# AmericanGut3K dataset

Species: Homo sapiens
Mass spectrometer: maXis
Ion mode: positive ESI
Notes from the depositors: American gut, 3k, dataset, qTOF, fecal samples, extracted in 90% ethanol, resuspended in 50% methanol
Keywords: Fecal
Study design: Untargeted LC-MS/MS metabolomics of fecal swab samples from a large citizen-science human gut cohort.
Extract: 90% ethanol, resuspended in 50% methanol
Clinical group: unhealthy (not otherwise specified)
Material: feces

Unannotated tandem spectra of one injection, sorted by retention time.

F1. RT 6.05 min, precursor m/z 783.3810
abundant [> 25 %]: 723.3541 781.4003 783.3834 | less abundant [5–25 %]: 89.0600 135.1189 147.1185 179.1004 243.1810 439.2549 481.2932 482.2960 541.3196 566.3043 601.3345 603.3100 604.3287 661.3455 720.3643 721.3683 779.4514 780.3850 781.5191

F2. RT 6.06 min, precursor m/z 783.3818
abundant [> 25 %]: 781.3908 783.3778 | less abundant [5–25 %]: 89.0615 133.0853 173.1301 177.1114 185.1343 281.2227 291.2324 481.2914 483.2681 541.3172 661.3545 662.3554 721.3790 722.3877 723.3665 724.3591 725.3549 779.4156 780.3893 780.5124

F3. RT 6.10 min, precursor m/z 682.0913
abundant [> 25 %]: 89.0592 133.0836 144.0767 177.1106 680.1032 680.4345 682.0883 | less abundant [5–25 %]: 117.0929 121.0629 131.0678 166.0886 188.1060 221.1384 254.1412 276.1531 291.2284 355.2283 407.1999 451.2363 676.0845 676.4096 679.4514

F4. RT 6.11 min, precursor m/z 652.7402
abundant [> 25 %]: 85.0992 87.0422 89.0588 133.0847 166.0914 177.1104 221.1371 247.2045 650.7473 651.0800 652.7347 | less abundant [5–25 %]: 121.0641 124.0804 144.0751 165.0884 188.1026 291.2304 363.1748 451.2326 495.2544 645.0789 647.0547

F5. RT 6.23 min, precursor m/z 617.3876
abundant [> 25 %]: 227.1990 614.4474 | less abundant [5–25 %]: 89.0587 133.0850 177.1121 221.1374 228.2035 243.1479 245.9377 247.2071 289.9403 291.2298 477.9906 540.0051 597.4215 614.8914 615.3972 615.4518 | low abundance [≤ 5 %]: 199.1246 247.9334 393.9701 598.4230

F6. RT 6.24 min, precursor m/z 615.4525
abundant [> 25 %]: 227.1996 | less abundant [5–25 %]: 89.0588 133.0848 177.1114 221.1379 228.2031 247.2034 291.2315 597.4214 598.4221 615.4515 | low abundance [≤ 5 %]: 85.1006 102.0673 121.0640 124.0819 199.1231 243.1516 265.1617 603.8986 606.3800 606.8840 612.4181

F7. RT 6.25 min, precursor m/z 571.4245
abundant [> 25 %]: 227.1998 | less abundant [5–25 %]: 89.0587 133.0854 177.1113 228.2025 553.3937 571.4238 | low abundance [≤ 5 %]: 85.1004 121.0641 155.0977 221.1345 247.2035 291.2289 554.4007

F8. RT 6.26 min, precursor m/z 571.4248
abundant [> 25 %]: 227.1996 | less abundant [5–25 %]: 89.0588 133.0844 177.1108 228.2036 553.3957 571.4267 | low abundance [≤ 5 %]: 554.3981

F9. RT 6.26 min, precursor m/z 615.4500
abundant [> 25 %]: 227.1995 | less abundant [5–25 %]: 89.0585 133.0846 177.1108 228.2029 597.4203 615.4517 | low abundance [≤ 5 %]: 85.0998 87.0434 103.0377 121.0645 155.0984 199.1238 221.1355 243.1515 247.2034 291.2306 598.4224 606.3824 606.8774 612.4191

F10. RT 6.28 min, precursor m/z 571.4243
abundant [> 25 %]: 227.1998 | less abundant [5–25 %]: 89.0590 133.0849 228.2030 553.3935 554.3990 571.4250 | low abundance [≤ 5 %]: 121.0633 177.1116 221.1381

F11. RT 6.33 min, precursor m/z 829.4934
abundant [> 25 %]: 829.4924 | less abundant [5–25 %]: 771.4827 825.5392 | low abundance [≤ 5 %]: 89.0594 103.0403 107.0844 133.0855 163.0992 177.1090 292.2292 301.1315 468.2658 493.2284 685.3824 743.3783 772.4843 773.5101 826.5493 827.0207 827.4328 827.5249 827.5853

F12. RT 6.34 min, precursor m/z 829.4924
abundant [> 25 %]: 829.4948 | less abundant [5–25 %]: 771.4848 | low abundance [≤ 5 %]: 89.0575 103.0372 121.0829 124.0762 131.0668 133.0826 147.0635 265.1603 292.2350 477.2343 495.2577 521.2582 685.3792 743.3735 772.4871 825.4145 825.5387 826.4408 826.5365 827.5237

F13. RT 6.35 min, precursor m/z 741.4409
abundant [> 25 %]: 741.4404 | less abundant [5–25 %]: 683.4350 738.3705 | low abundance [≤ 5 %]: 89.0574 103.0384 133.0835 183.0970 200.0625 209.1127 214.0798 272.1540 291.2281 557.3138 617.3192 655.3267 656.3278 684.4375 737.4874 738.4916 738.9642 739.3665 739.4504

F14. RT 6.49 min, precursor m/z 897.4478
abundant [> 25 %]: 895.4622 897.4521 | less abundant [5–25 %]: 145.0993 477.2929 535.3295 537.3157 595.3631 597.3425 657.3688 715.4108 717.3862 718.3795 777.4006 777.4410 835.4332 836.4438 837.4210 838.4299 839.4350 893.4567 894.0213 894.4619

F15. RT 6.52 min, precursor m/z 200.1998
abundant [> 25 %]: 200.1986 | less abundant [5–25 %]: 83.0854 126.0559 159.9386 177.9790 | low abundance [≤ 5 %]: 185.9716

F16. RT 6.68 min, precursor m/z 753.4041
abundant [> 25 %]: 751.4224 753.4030 | less abundant [5–25 %]: 453.2975 513.3170 573.3403 633.3597 691.4020 693.3931 751.5189 | low abundance [≤ 5 %]: 133.0857 159.1176 265.1700 511.3379 512.3439 571.3629 574.3426 634.3638 694.3849 695.4057 749.4033 750.4016 750.4926

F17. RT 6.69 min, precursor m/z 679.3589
abundant [> 25 %]: 619.3468 679.3658 | less abundant [5–25 %]: 133.0845 167.0935 211.1415 253.2133 265.1562 273.2264 291.2296 389.2033 439.2712 495.2413 499.3042 500.3089 501.3027 559.3218 560.3195 621.3393 675.4210 676.3357 677.4106 677.4514

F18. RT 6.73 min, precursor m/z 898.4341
abundant [> 25 %]: 597.3427 657.3635 717.3959 777.3979 835.4551 837.4263 838.4280 895.4689 896.4719 | less abundant [5–25 %]: 131.0833 149.1297 169.0966 185.1310 187.1525 211.1503 239.1784 335.2726 538.3209 598.3505 655.3881 775.4312 839.4441

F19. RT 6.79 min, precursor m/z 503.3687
abundant [> 25 %]: 117.0898 146.1091 175.1312 233.1715 501.3416 | less abundant [5–25 %]: 83.0823 102.0996 109.0921 118.0839 149.1312 187.1485 217.1113 244.3056 261.2195 278.2012 283.2086 291.2153 349.1800 355.1538 387.2472 415.2514 447.2718

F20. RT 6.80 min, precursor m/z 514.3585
abundant [> 25 %]: 117.0847 131.0735 161.1313 175.1339 186.1209 215.1478 215.1736 228.2050 231.1667 233.1716 273.1658 273.1878 275.0172 291.2234 330.2724 331.2065 425.2688 487.3145 495.3697 499.3642 511.3410 511.8157

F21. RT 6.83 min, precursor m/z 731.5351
abundant [> 25 %]: 255.2308 | less abundant [5–25 %]: 89.0589 133.0849 133.0983 201.1635 256.2360 311.2711 611.3741 713.4983 731.5302 | low abundance [≤ 5 %]: 87.0476 135.1187 159.1144 171.1143 173.1285 227.1764 229.1924 241.1897 369.3116 431.3137 551.3611 671.4056

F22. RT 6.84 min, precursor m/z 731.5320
abundant [> 25 %]: 255.2309 | less abundant [5–25 %]: 89.0579 133.0843 177.1106 256.2346 311.2782 431.3239 491.3375 552.3624 611.3877 671.4003 713.5056 731.5355 | low abundance [≤ 5 %]: 87.0434 135.1156 147.1158 175.1493 369.3151 371.2926 551.3591 609.4064 672.4081

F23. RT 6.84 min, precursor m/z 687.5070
abundant [> 25 %]: 255.2302 | less abundant [5–25 %]: 89.0587 133.0858 256.2353 669.4764 687.5060 | low abundance [≤ 5 %]: 81.0706 87.0438 155.0939 177.1093 255.1951 257.2400 299.2604 463.2587 561.3234 670.4863

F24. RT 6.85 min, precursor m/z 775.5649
abundant [> 25 %]: 255.2312 | less abundant [5–25 %]: 89.0592 133.0836 177.1075 256.2335 775.5602 | low abundance [≤ 5 %]: 131.0880 147.1201 149.1322 257.2350 265.2641 277.2323 361.3017 366.3646 561.6443 661.3760 717.3358 717.4153 758.0968 771.6976 772.4490 773.4512

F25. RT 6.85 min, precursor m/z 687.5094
abundant [> 25 %]: 255.2311 | less abundant [5–25 %]: 89.0584 133.0858 256.2351 669.4854 670.4884 687.5071 | low abundance [≤ 5 %]: 177.1096 221.1387

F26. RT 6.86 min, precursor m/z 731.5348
abundant [> 25 %]: 255.2303 | less abundant [5–25 %]: 89.0591 133.0843 256.2355 311.2683 611.3788 671.3987 713.5004 731.5385 | low abundance [≤ 5 %]: 109.1009 147.1141 159.1181 173.1299 177.1127 369.3110 371.2995 491.3395 551.3606 552.3672 612.3702 672.4071 714.5067

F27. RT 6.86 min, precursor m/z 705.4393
abundant [> 25 %]: 705.4411 | less abundant [5–25 %]: 184.0749 283.2390 525.3359 527.3450 587.3481 643.3687 647.4395 702.5110 | low abundance [≤ 5 %]: 121.0609 121.1015 123.0774 129.0702 135.0811 143.0828 161.0926 161.1260 247.2002 283.0995 345.2392 370.8894 702.4230

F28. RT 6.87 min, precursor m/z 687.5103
abundant [> 25 %]: 255.2314 | less abundant [5–25 %]: 133.0864 256.2335 669.4788 687.5088 | low abundance [≤ 5 %]: 89.0595 177.1106 463.2497 670.4866

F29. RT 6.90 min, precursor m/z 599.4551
abundant [> 25 %]: 255.2305 | less abundant [5–25 %]: 89.0591 133.0870 256.2349 581.4246 582.4260 599.4558 | low abundance [≤ 5 %]: 177.1101 583.4318

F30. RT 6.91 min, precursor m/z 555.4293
abundant [> 25 %]: 255.2310 | less abundant [5–25 %]: 256.2330 537.3983 553.3326 555.4276 | low abundance [≤ 5 %]: 89.0593 133.0859 177.1116 257.2368 538.4036

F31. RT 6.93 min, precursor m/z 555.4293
abundant [> 25 %]: 255.2309 | less abundant [5–25 %]: 256.2345 537.4003 538.4031 553.3358 555.4277 | low abundance [≤ 5 %]: 89.0597 133.0837

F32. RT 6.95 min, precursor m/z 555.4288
abundant [> 25 %]: 255.2308 | less abundant [5–25 %]: 133.0859 256.2352 537.3964 553.3322 555.4291 | low abundance [≤ 5 %]: 89.0588 257.2337 259.2417 493.3162 538.4027

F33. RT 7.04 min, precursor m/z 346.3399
abundant [> 25 %]: 122.0785 171.1016 298.3089 298.3614 | less abundant [5–25 %]: 123.0755 125.0354 145.1026 179.0799 193.1186 207.1172 272.1096 289.2903 299.3188 309.2731 322.9184 328.3190 344.3036

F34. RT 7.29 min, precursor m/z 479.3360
abundant [> 25 %]: 479.3315 | less abundant [5–25 %]: 91.0564 97.1063 121.0960 124.0802 145.1075 146.0912 166.0879 179.9744 220.0608 221.1526 239.1418 243.1975 247.0885 260.2099 263.1443 327.7633 330.2951 361.3310 415.1682 460.3500 477.3242

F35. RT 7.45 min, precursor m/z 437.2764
abundant [> 25 %]: 98.9825 377.2680 | less abundant [5–25 %]: 81.0714 83.0811 116.9961 123.1109 177.1671 180.0952 189.1201 196.1726 203.1743 205.1874 215.1367 235.2416 315.1872 359.2390 378.2574 379.8356 418.1699 421.3481 432.2194 435.3094

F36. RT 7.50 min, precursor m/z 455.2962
abundant [> 25 %]: 455.2961 | less abundant [5–25 %]: 98.9868 109.0968 111.1154 133.1026 145.0967 152.9968 173.1310 191.1809 220.2153 275.2574 333.2835 338.3410 393.3583 453.3398 | low abundance [≤ 5 %]: 107.0849 202.1656 294.2469 335.2849 336.3267 435.2562

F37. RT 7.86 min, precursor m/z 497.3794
abundant [> 25 %]: 81.0675 89.0604 121.0944 125.0234 134.0884 146.0976 177.1110 200.1701 210.1177 221.1408 235.1143 292.2355 292.9725 307.2691 311.2898 312.2526 317.8782 338.7004 379.2511 442.5163 495.3012 495.4041

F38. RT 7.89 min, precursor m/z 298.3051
abundant [> 25 %]: 256.2654 | less abundant [5–25 %]: 85.0642 93.0687 115.0511 252.1865 256.1741 257.2677 | low abundance [≤ 5 %]: 281.2420

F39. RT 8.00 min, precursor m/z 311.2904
abundant [> 25 %]: 311.2947 | less abundant [5–25 %]: 95.0845 103.0422 143.0833 177.1623 184.1732 235.1437 243.2887 293.2779 309.1333 309.2905

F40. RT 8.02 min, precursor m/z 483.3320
abundant [> 25 %]: 483.3271 | less abundant [5–25 %]: 149.1317 245.2175 481.3212 | low abundance [≤ 5 %]: 97.0994 117.0864 133.0862 175.1339 206.1366 245.1806 260.0548 313.2696 313.9156 322.3487 369.2546 438.3585 443.2439 465.2884 480.8269 480.9590 481.4720

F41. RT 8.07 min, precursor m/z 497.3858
abundant [> 25 %]: 89.0612 95.0842 97.0986 98.9823 109.1031 117.0955 125.1295 131.0863 133.0822 150.1391 151.1435 152.1494 163.1452 186.1043 191.0778 250.2603 313.2992 315.3030 317.3185 353.2757 495.2964 495.5934

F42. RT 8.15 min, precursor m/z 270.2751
abundant [> 25 %]: 270.2787 | less abundant [5–25 %]: 81.0747 83.0880 253.2719 | low abundance [≤ 5 %]: 109.0995 209.1458

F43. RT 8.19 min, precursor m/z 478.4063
abundant [> 25 %]: 311.2930 312.2981 | less abundant [5–25 %]: 461.3940 476.4201 | low abundance [≤ 5 %]: 133.0789 159.0816 167.1186 175.1465 195.1157 197.1200 203.1179 229.8618 312.2658 313.3085 314.3075 359.3194 418.3604 432.1718 433.2263 435.2989 444.3677 463.3843

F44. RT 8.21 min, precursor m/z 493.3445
abundant [> 25 %]: 283.3112 373.3187 374.2939 433.3331 434.3393 437.3297 | less abundant [5–25 %]: 98.9826 110.1053 133.0998 155.0217 155.0989 177.1084 224.1925 229.0486 251.0488 278.2508 285.2706 325.1026 419.3476 434.3069 453.3697 491.4487

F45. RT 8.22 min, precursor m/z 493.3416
abundant [> 25 %]: 93.0649 95.0874 103.0342 184.1003 193.1973 205.1678 229.0487 240.1613 245.1195 248.2381 263.0732 319.2881 375.3694 406.2982 433.3281 434.3293 435.3477 437.3562 469.2051 477.8116 490.4502 491.3664

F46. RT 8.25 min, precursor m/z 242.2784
abundant [> 25 %]: 242.2823 | less abundant [5–25 %]: 85.1000 | low abundance [≤ 5 %]: 93.0687 139.0726 142.1568 179.1437

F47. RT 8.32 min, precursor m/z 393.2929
abundant [> 25 %]: 85.0975 135.1217 169.0989 172.0956 179.1661 245.2228 255.2070 321.1438 391.3037 | less abundant [5–25 %]: 159.1131 206.7550

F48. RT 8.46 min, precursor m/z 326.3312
abundant [> 25 %]: 284.2952 | less abundant [5–25 %]: 285.2954 | low abundance [≤ 5 %]: 83.0829 93.0696 98.9827 114.0925 117.0666 123.1162 147.8697 173.0999 182.9149 186.2164 214.2473 239.1843 243.2551 244.2118 250.1642 267.2703 284.2412 285.2104 286.2943 324.3376

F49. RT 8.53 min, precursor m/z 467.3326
abundant [> 25 %]: 467.3309 | less abundant [5–25 %]: 95.0848 97.0979 109.1044 111.1194 123.1164 135.1207 147.1147 155.0107 177.1068 233.2245 465.3441 | low abundance [≤ 5 %]: 81.0671 85.1042 159.1198 191.1410 277.2845 277.8022 278.2213 279.1956 300.0547 353.3431

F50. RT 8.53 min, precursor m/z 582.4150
abundant [> 25 %]: 95.0842 99.0828 115.1112 117.0911 142.0847 173.1517 175.1347 215.1278 245.9124 250.1803 311.3106 345.3576 465.3912 483.3656 519.3615 519.3963 524.4379 558.0591 561.5101 579.3777 579.4200 580.4227

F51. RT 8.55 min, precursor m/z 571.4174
abundant [> 25 %]: 81.0300 115.1121 117.0887 173.1528 175.1300 185.1353 214.1543 569.3842 569.4080 | less abundant [5–25 %]: 109.1026 133.0778 174.1426 231.1932 233.1713 272.6948 291.2081 311.3120 347.2771 369.2566 405.3454 429.2770 445.3060

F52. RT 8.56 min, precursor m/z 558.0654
abundant [> 25 %]: 115.0724 115.1114 117.0896 173.1529 175.1305 | less abundant [5–25 %]: 86.0588 95.0826 99.0818 102.0759 118.0887 125.0748 173.1122 202.1410 231.1814 233.1738 291.2160 375.7072 447.3503 466.3649 555.3805 556.3779 556.4156

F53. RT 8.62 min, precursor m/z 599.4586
abundant [> 25 %]: 87.0444 89.0571 117.0903 165.1178 173.1538 175.1311 177.1672 185.1302 214.1518 227.2075 255.2275 347.2859 360.3742 385.3910 417.3716 453.8947 487.3643 537.4216 558.0098 561.5023 596.4260 597.4835

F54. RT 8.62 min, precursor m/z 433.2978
abundant [> 25 %]: 98.9839 198.9895 431.3481 433.2994 | less abundant [5–25 %]: 119.0773 125.0599 150.1351 177.9898 179.0001 180.9886 189.1641 194.9992 196.9686 197.0086 201.1703 208.1002 213.0047 233.0051 267.0888 267.1817 431.2698 431.3169

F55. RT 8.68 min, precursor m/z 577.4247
abundant [> 25 %]: 117.0890 227.2005 339.3257 352.2475 557.4542 559.4766 | less abundant [5–25 %]: 108.0849 117.0524 124.0057 175.1348 199.1625 228.2045 334.2433 340.3246 341.3364 439.3698 477.4026 541.4634 558.4663 560.4777 561.4947 575.3779

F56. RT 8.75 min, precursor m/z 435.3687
abundant [> 25 %]: 98.9839 433.2967 | less abundant [5–25 %]: 85.1000 116.9922 179.0010 196.9792 197.0092 198.9910 213.0073 228.9986 247.0155 267.0928 267.1663 433.3362 | low abundance [≤ 5 %]: 100.9872 164.9949 177.0696 210.9862 230.9986 283.0099 327.8074 351.1820

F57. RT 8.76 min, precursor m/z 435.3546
abundant [> 25 %]: 98.9834 | less abundant [5–25 %]: 179.0026 180.9774 194.9938 196.9748 197.0132 213.0055 267.1672 317.1956 357.2843 433.2998 433.3421 433.4094 | low abundance [≤ 5 %]: 85.0999 109.1037 116.9938 230.9994 231.1080 247.0108 249.0031 268.1775 357.2272

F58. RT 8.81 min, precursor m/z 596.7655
abundant [> 25 %]: 87.0425 117.0544 117.0903 133.0870 173.1526 175.1307 185.1017 186.1233 190.2220 233.1751 264.1840 291.2148 295.2400 310.3086 | less abundant [5–25 %]: 83.0838 119.1003 131.0966 175.0899 226.8275 537.4099 592.3303 594.4074

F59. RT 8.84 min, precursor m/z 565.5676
abundant [> 25 %]: 282.2764 299.3059 310.3117 311.3144 565.5733 | less abundant [5–25 %]: 81.0297 117.0845 144.1703 157.1221 163.1499 233.1726 263.1959 267.2805 281.2901 283.2824 302.2038 309.3407 327.3350 337.2080 476.3100 526.5193 563.3698

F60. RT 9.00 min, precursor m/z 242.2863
abundant [> 25 %]: 242.2832 | less abundant [5–25 %]: 85.1000 | low abundance [≤ 5 %]: 107.0813 109.0983 223.1962

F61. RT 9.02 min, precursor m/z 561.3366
abundant [> 25 %]: 282.2786 310.3087 | less abundant [5–25 %]: 124.0853 125.0952 281.2982 283.2802 291.2346 299.3020 309.3231 311.3115 327.3339 542.4607 543.5164 559.3870 559.4711 | low abundance [≤ 5 %]: 87.0430 110.1020 143.1202 163.0135 388.2329 425.9740 431.9773

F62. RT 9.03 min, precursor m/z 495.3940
abundant [> 25 %]: 98.9838 435.3623 | less abundant [5–25 %]: 81.0723 87.0428 100.1171 145.1029 175.1385 229.0467 257.2414 267.1682 283.2620 298.1520 495.4003 | low abundance [≤ 5 %]: 96.0802 123.0767 173.0192 228.2050 427.3200 493.4592

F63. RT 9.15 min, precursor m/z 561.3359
abundant [> 25 %]: 124.0857 282.2782 310.3092 559.3754 | less abundant [5–25 %]: 281.2979 283.2804 299.3058 309.3250 311.3111 327.3359 | low abundance [≤ 5 %]: 95.0845 98.9866 117.0895 123.1192 125.1207 164.1497 227.2057 425.3386 558.3823 558.8896 559.2669 559.4604
